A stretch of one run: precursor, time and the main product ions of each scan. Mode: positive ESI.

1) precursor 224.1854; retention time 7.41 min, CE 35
mz,intensity
178.0371,15
182.9506,96
200.9671,8
206.1703,7
207.0841,100
208.0288,17

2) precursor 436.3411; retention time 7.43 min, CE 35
mz,intensity
390.3712,4
391.0043,100

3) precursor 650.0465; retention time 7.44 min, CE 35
mz,intensity
241.2083,79
593.5460,100
620.2493,65
621.0657,61

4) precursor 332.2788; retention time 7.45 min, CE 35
mz,intensity
101.9899,5
105.9891,13
151.0747,17
169.1279,4
174.8385,6
187.0012,4
198.0597,5
226.9800,12
228.2488,7
240.2604,5
240.9356,5
243.2100,7
244.2774,26
245.9626,10
251.1964,12
253.9875,6
254.9815,4
269.0992,15
273.0612,8
287.1927,11
287.9865,22
290.6866,40
297.3427,7
302.0375,4
312.1875,5
314.1198,100
314.9915,23

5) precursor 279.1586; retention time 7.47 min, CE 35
mz,intensity
148.9801,40
204.8501,100
232.9327,5
237.7338,8
261.1392,25

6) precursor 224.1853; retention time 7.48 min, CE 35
mz,intensity
178.1127,6
182.9199,100
200.9106,8
207.0236,72
208.0473,16

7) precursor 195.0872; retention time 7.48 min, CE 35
mz,intensity
88.9115,16
132.9271,16
138.0005,100
151.0946,7
177.1311,17

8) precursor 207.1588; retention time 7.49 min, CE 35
mz,intensity
88.9708,24
106.9646,5
133.0713,49
144.9234,33
151.0364,100
161.0217,4
165.9343,7
189.0966,25

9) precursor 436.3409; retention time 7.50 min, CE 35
mz,intensity
334.8864,4
350.4309,5
363.1202,6
391.0830,31
392.0926,100
419.1483,7

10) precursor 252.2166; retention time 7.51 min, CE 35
mz,intensity
151.0154,18
196.0981,5
207.1577,100
210.9933,36
233.9402,23

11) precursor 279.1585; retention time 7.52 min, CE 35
mz,intensity
148.9935,48
167.1492,10
201.2157,4
204.7880,100
221.2225,4
222.9524,5
233.0132,10
235.1428,4
237.9487,6
251.0381,6
261.0229,28
262.1069,4

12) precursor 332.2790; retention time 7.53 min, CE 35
mz,intensity
169.0047,9
176.8896,4
200.0200,10
240.9290,5
252.9581,6
256.1758,15
268.8317,5
283.9449,7
287.1684,12
290.8906,17
303.8802,7
313.6760,100
320.2751,11

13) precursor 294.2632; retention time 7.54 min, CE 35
mz,intensity
172.9988,4
249.0164,100

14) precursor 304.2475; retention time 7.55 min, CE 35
mz,intensity
171.8351,4
195.1915,7
199.0408,10
218.8665,4
231.2458,6
245.1226,6
262.8676,93
263.9829,20
274.1882,14
280.8331,18
285.8983,24
286.7464,100
295.1953,12

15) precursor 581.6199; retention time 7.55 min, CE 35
mz,intensity
248.7812,21
250.1229,22
315.1053,15
372.0315,16
423.2860,16
474.9979,18
483.7151,30
533.1718,20
539.0543,17
540.3708,16
553.3345,100
563.9906,79
564.6602,11

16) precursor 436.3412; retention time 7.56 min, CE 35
mz,intensity
390.9711,33
392.0407,100
419.0464,5

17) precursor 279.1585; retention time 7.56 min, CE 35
mz,intensity
80.8675,9
87.0636,14
91.0350,7
94.9184,20
122.9622,9
137.1162,4
145.0608,7
146.9645,26
148.9608,100
166.8931,83
189.1117,9
193.0175,11
201.0181,25
208.9732,10
210.1205,8
211.0070,5
219.9118,18
223.2827,10
233.0207,36
235.2488,17
237.7679,31
243.0835,31
246.8451,7
250.2435,5
251.2590,22
261.0369,69
262.9915,19
265.0811,5

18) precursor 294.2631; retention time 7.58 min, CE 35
mz,intensity
249.0389,100

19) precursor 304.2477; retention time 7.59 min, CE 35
mz,intensity
113.0373,5
199.1218,19
241.1642,5
245.0398,10
258.7125,29
262.8495,78
264.0422,9
276.0408,8
277.0405,5
280.7933,20
281.7811,6
286.2070,100
286.8833,66

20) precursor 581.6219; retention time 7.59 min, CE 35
mz,intensity
297.3285,7
310.9716,6
315.0241,17
368.6932,14
385.0858,18
407.3820,7
452.0334,22
477.5394,9
483.3566,22
489.7477,15
498.6985,13
539.3918,9
541.0601,14
553.2396,10
563.4111,30
564.2866,100

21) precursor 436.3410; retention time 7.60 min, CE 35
mz,intensity
149.0688,5
391.8487,100
395.9605,4
418.8227,6

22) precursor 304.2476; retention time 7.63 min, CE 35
mz,intensity
199.0735,14
210.2525,4
227.9679,6
241.0454,7
245.1016,4
248.2946,12
258.0809,13
259.0050,18
262.8856,100
274.1375,6
280.8881,7
285.7731,43
287.0474,48

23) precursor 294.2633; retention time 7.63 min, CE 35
mz,intensity
248.9967,100

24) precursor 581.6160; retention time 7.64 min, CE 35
mz,intensity
269.3188,14
314.2311,20
326.2819,31
453.1973,8
483.9742,32
533.9332,20
541.0714,33
552.5569,11
553.3043,19
563.7637,88
564.3931,100

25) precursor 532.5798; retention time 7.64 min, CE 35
mz,intensity
282.3331,100
364.8242,4
491.5319,6
515.2238,11

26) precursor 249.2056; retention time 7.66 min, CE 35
mz,intensity
101.0201,4
115.0394,27
116.9772,12
173.0130,100
174.8817,10
231.0115,12

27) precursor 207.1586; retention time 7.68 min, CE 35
mz,intensity
88.9695,17
132.9881,46
145.1003,23
151.0550,100
161.0457,5
189.0600,23

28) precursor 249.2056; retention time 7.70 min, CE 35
mz,intensity
100.8784,7
117.0781,13
173.0627,100
174.8582,7
203.1852,5
231.1291,13

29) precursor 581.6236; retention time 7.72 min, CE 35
mz,intensity
227.2460,12
255.7655,28
284.9774,30
313.0670,10
325.3212,34
371.2690,17
465.0430,7
469.4760,6
482.4819,17
518.4203,15
539.5507,11
545.7582,20
564.1235,100
564.9240,19

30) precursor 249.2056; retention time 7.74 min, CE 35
mz,intensity
100.8643,6
114.8384,29
116.9729,11
173.0371,100
175.0235,7
203.0370,4
230.9924,16

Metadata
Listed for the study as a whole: Petroselinum crispum, blank sample
Instrument: LTQ-FT (Thermo Fisher Scientific)
Run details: organism: Petroselinum crispum; tissue: shoot; treatment: greenhouse grown, 15N labeled; cultivar: Paramount
Project: LC-MS analysis of parsley
